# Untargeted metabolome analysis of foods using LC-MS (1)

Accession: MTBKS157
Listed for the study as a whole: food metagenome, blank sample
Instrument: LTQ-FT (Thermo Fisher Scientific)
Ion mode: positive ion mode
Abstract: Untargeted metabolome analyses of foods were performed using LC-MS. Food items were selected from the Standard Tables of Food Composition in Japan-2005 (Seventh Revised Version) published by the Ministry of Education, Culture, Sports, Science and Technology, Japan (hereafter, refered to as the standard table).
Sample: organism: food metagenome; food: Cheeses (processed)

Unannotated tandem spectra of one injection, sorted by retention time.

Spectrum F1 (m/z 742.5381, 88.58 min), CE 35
strong (over 30%): 601.5253

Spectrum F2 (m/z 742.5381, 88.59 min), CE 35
strong (over 30%): 601.5763 602.5356

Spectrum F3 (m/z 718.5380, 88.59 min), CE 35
strong (over 30%): 576.5878 577.5425 | weak (up to 10%): 575.8279

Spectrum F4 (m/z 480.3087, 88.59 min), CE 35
strong (over 30%): 340.3074 463.1922 | medium (10 to 30%): 339.3845 | weak (up to 10%): 420.1896

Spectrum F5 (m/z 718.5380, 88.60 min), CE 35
strong (over 30%): 577.4910 578.6299

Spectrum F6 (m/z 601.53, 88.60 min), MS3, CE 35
strong (over 30%): 263.3667 265.2534 319.4140 527.5297 | medium (10 to 30%): 245.2468 247.1878 509.5645 | weak (up to 10%): 185.0997 189.1640 205.4245 321.2880 337.2089 339.2876 499.9145 545.3538 546.0074

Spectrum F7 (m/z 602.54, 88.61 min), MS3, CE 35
strong (over 30%): 247.2496 263.2448 265.3026 266.2921 319.3758 | medium (10 to 30%): 174.9691 191.1538 207.2226 221.2977 223.1430 241.2861 301.2010 320.2764 509.5724 510.5646 527.6932 528.6678 | weak (up to 10%): 173.1572 187.0628 189.1714 190.1719 193.2823 208.4378 213.2374 245.2789 273.2440 279.7144 321.1772 323.5123 335.1991 338.4928 339.5274 429.2402 455.2495 546.3996 583.5847

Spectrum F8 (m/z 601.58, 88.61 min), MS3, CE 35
strong (over 30%): 263.2161 265.3960 527.5089 | medium (10 to 30%): 189.0945 201.0916 203.3535 207.3474 247.2225 249.5390 285.3950 301.1562 316.9906 321.2913 509.5115 | weak (up to 10%): 191.3137 212.9815 220.9694 229.4046 245.5481 283.3074 291.3329 337.6235 355.4328 429.6832

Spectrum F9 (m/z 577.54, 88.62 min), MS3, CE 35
strong (over 30%): 237.2403 239.0163 240.2000 263.1841 264.1728 265.2825 266.9595 313.3924 319.4213 320.3292 | medium (10 to 30%): 163.4071 174.8905 213.1449 219.3893 235.3408 245.4576 246.5466 247.5154 249.3564 283.9933 295.2351 301.6502 321.2563 325.4241 502.6337 503.7211 | weak (up to 10%): 171.0195 173.0712 178.8498 201.2453 205.2556 216.2859 261.7105 297.4318 337.5015 483.4803

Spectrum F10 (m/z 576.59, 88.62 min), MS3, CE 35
strong (over 30%): 237.4636 239.0926 245.3596 263.3801 264.3360 277.0487 301.0644 319.2060 320.5439 | medium (10 to 30%): 163.2610 171.2606 175.2443 177.2410 187.8707 201.5252 208.5392 219.1843 239.9868 246.1622 247.4823 291.4639 312.9200 347.3835 362.2394 362.8456 489.3182 558.7356 | weak (up to 10%): 168.9006 179.0370 218.2272 252.5572 311.1778 337.2645 375.4162 483.6758 502.6152

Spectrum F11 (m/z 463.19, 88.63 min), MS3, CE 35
strong (over 30%): 420.2275 | medium (10 to 30%): 266.3765 308.9736 419.2574 445.5565 | weak (up to 10%): 154.9626 248.2732 265.4356 291.2077 340.4721

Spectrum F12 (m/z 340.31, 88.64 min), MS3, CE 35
strong (over 30%): 112.0886 | medium (10 to 30%): 118.9108 126.6650 148.3607 149.8217

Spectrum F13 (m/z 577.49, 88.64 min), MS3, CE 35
strong (over 30%): 219.0745 241.2514 292.8066 371.4879 503.8130 524.7906 | medium (10 to 30%): 207.3406 237.3783 265.4541 313.2566 323.4622 | weak (up to 10%): 465.5367

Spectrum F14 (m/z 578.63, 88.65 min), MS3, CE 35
strong (over 30%): 165.1455 172.9301 178.2988 237.3886 239.0601 247.1228 265.3074 266.2156 290.0616 303.4841 326.5683 342.0524 388.3746 392.6901 467.5348 504.2640 | medium (10 to 30%): 191.3801 193.1728 238.3712 240.4353 254.5520 297.2404

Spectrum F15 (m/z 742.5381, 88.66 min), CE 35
strong (over 30%): 601.5415 602.5937

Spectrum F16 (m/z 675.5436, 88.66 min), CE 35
strong (over 30%): 657.4648 | weak (up to 10%): 503.7252 612.3764

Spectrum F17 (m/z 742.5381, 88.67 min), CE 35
strong (over 30%): 602.7155 603.5767 | weak (up to 10%): 601.6451

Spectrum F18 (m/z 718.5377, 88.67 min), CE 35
strong (over 30%): 577.6480 | medium (10 to 30%): 576.6772

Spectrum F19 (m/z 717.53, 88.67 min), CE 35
strong (over 30%): 575.5166 576.6148

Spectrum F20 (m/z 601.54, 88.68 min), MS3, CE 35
strong (over 30%): 245.3474 263.1898 265.3045 319.2368 321.3601 527.5673 | medium (10 to 30%): 173.1000 188.9980 217.0033 235.3563 247.0647 283.3192 301.4460 307.5031 339.4604 509.8144 545.3392 | weak (up to 10%): 191.2445 193.3353 199.3202 203.3414 207.2465 229.4281 231.2764 233.3532 248.8582 289.4205 291.1429 376.6822 442.6221

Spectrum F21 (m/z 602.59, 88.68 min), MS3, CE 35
strong (over 30%): 263.2554 264.2338 265.2752 266.3249 319.3622 | medium (10 to 30%): 175.1307 177.0623 178.1897 188.5646 191.2964 224.4068 246.2485 247.3599 302.9823 320.2751 321.6109 322.3353 335.2883 339.4265 459.6024 510.7156 527.6467 545.6205 | weak (up to 10%): 172.3910 192.2062 203.3900 227.2850 234.3993 245.2522 249.2525 313.5186 317.1063 323.8201 528.8577 555.9401 566.2161

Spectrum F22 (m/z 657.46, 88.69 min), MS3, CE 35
strong (over 30%): 474.6254 598.3495 | medium (10 to 30%): 391.2488 469.2242 | weak (up to 10%): 503.1840

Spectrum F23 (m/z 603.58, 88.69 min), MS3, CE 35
strong (over 30%): 247.1345 265.4057 266.3314 319.2807 321.3297 339.2561 528.7314 | medium (10 to 30%): 235.2696 243.4185 245.0429 246.1918 248.5260 263.0307 263.9675 320.0524 445.3477 501.7464 546.4886 | weak (up to 10%): 177.7057 185.0805 190.0612 193.0257 277.5651 283.6351 285.4760 322.2921 323.4066 336.4510 351.5845 359.1130 365.5118 411.4357 462.1159 520.6788 527.6751 529.8211

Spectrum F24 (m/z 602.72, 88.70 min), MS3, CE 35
strong (over 30%): 246.0795 247.3835 257.3863 265.2536 266.3071 273.2596 277.9323 319.2748 320.1527 339.1224 | medium (10 to 30%): 181.1966 186.2352 203.0032 213.1087 215.1847 231.3337 234.2654 248.3992 251.3741 263.4142 283.3091 291.2232 299.4917 321.4075 398.6624 499.4473 500.5870 528.6629 529.5190 541.3995 | weak (up to 10%): 207.1348 238.2397 360.4065 411.5909

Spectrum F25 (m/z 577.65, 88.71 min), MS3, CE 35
strong (over 30%): 237.2509 238.6820 265.2763 | medium (10 to 30%): 176.2004 219.2906 239.3887 247.1556 264.2910 267.1749 295.5401 319.4104 320.4303 325.4113 503.6524 | weak (up to 10%): 163.0011 171.2292 191.2177 204.9839 208.4182 209.3653 220.1799 231.1296 240.2589 245.4452 249.0615 263.0006 266.5392 284.3127 293.5975 296.3713 301.6153 313.2380 341.2323 347.2448 362.4366 502.7389

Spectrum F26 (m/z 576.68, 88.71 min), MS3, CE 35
strong (over 30%): 219.1020 221.0649 237.3775 238.9981 245.9057 263.7201 265.0713 266.1630 267.2510 319.3112 320.2664 | medium (10 to 30%): 165.3107 174.0771 177.0072 178.1696 194.8793 204.9160 207.2314 264.4599 298.2148 313.2536 362.5611 376.5833 401.4658 404.3356 444.8401 502.8411 531.8388 | weak (up to 10%): 189.1450 239.9856 260.1976 262.1339 292.9781 294.2493 520.6295

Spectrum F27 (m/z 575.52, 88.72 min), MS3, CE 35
strong (over 30%): 221.1222 239.1655 265.2427 311.3425 319.3285 501.5670 | medium (10 to 30%): 160.8285 173.1644 179.2403 199.2193 235.1566 249.2475 283.1378 297.8069 399.3807 483.6159 | weak (up to 10%): 174.9412 289.1852 335.2815

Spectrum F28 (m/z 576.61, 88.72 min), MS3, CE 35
strong (over 30%): 201.2007 239.0550 263.2474 313.3432 314.1900 319.3074 519.4404 | medium (10 to 30%): 161.2029 175.2005 176.5182 189.1913 191.2861 205.2979 213.4112 217.2110 235.1150 240.2067 245.5280 247.4821 261.4901 265.2769 266.3848 301.3264 320.3469 339.0787 431.3236 501.7260 502.8524 | weak (up to 10%): 203.2443 221.2960 302.4167 321.3279 372.0645 389.3300 484.0802 507.4094

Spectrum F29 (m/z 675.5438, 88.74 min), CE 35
strong (over 30%): 657.4538

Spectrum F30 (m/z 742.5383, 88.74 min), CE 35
strong (over 30%): 603.6635 | medium (10 to 30%): 602.7711 | weak (up to 10%): 601.5589

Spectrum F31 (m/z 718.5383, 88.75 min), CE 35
strong (over 30%): 576.7681 577.6082 | medium (10 to 30%): 575.9929

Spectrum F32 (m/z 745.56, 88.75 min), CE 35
strong (over 30%): 604.5667 | medium (10 to 30%): 603.7319 | weak (up to 10%): 602.5457

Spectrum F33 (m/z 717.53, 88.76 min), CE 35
strong (over 30%): 575.5195 576.6351

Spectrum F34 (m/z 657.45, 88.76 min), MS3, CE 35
strong (over 30%): 598.4520 | medium (10 to 30%): 184.0574 467.7847 474.4709 | weak (up to 10%): 318.2166

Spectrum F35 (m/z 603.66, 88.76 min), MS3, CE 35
strong (over 30%): 265.3076 | medium (10 to 30%): 246.9136 248.4025 263.2847 267.3719 278.2481 323.3634 339.1721 528.4608 529.4810 | weak (up to 10%): 189.8304 193.2180 199.3075 204.9728 229.1278 246.2592 264.1512 266.1953 291.2698 315.6818 321.3813 334.6533 337.4052 345.5443 417.1582

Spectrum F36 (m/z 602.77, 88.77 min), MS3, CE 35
strong (over 30%): 204.1682 235.9343 247.3706 248.2112 263.3366 265.0280 301.2401 304.2266 340.5737 511.9790 528.6900 | medium (10 to 30%): 176.0144 178.3017 194.1336 197.1205 250.2058 265.9914 284.1594 320.4719 347.4752 378.4403 510.5506

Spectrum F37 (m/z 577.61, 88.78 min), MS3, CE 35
strong (over 30%): 237.3533 238.9317 247.3689 263.3730 264.5590 265.3038 267.0397 302.5012 320.4245 503.5801 | medium (10 to 30%): 192.0342 195.1531 217.2302 219.3404 221.0609 221.8840 235.4639 239.9610 248.9879 257.4988 283.4868 301.1345 313.2250 319.4171 321.5635 338.9863 362.4739 502.7049 521.7218 | weak (up to 10%): 173.1089 176.0265 179.2942 205.2521 293.0090 341.2497 354.5056

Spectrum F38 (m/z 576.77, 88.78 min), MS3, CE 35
strong (over 30%): 190.1500 203.1990 221.3899 237.4215 238.4439 263.1737 264.3055 265.3347 319.4922 320.2798 502.5506 503.7806 | medium (10 to 30%): 164.0905 166.2552 174.9330 176.2513 191.2198 203.9857 241.1539 246.2975 250.4098 266.6471 267.3619 284.5009 321.2508 325.3451 342.4540 484.1040 | weak (up to 10%): 171.2328 186.0036 219.1623 239.3080 297.3904 312.2812 317.1359 339.2968

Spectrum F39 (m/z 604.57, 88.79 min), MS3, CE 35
strong (over 30%): 247.4145 249.2053 265.3310 266.3143 320.4619 321.5363 340.2714 530.6523 | medium (10 to 30%): 238.3686 248.2636 304.4008 323.5291 450.9852 | weak (up to 10%): 188.2372 322.1580

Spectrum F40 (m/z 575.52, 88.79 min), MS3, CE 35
strong (over 30%): 189.1794 239.0504 263.3013 311.1434 319.3376 501.4290 | medium (10 to 30%): 175.2071 177.0072 213.0441 221.3855 237.3231 245.0251 265.3484 339.5014 387.5171 519.7567 | weak (up to 10%): 160.9851 179.3257 181.0789 241.2629 279.0830 301.4256
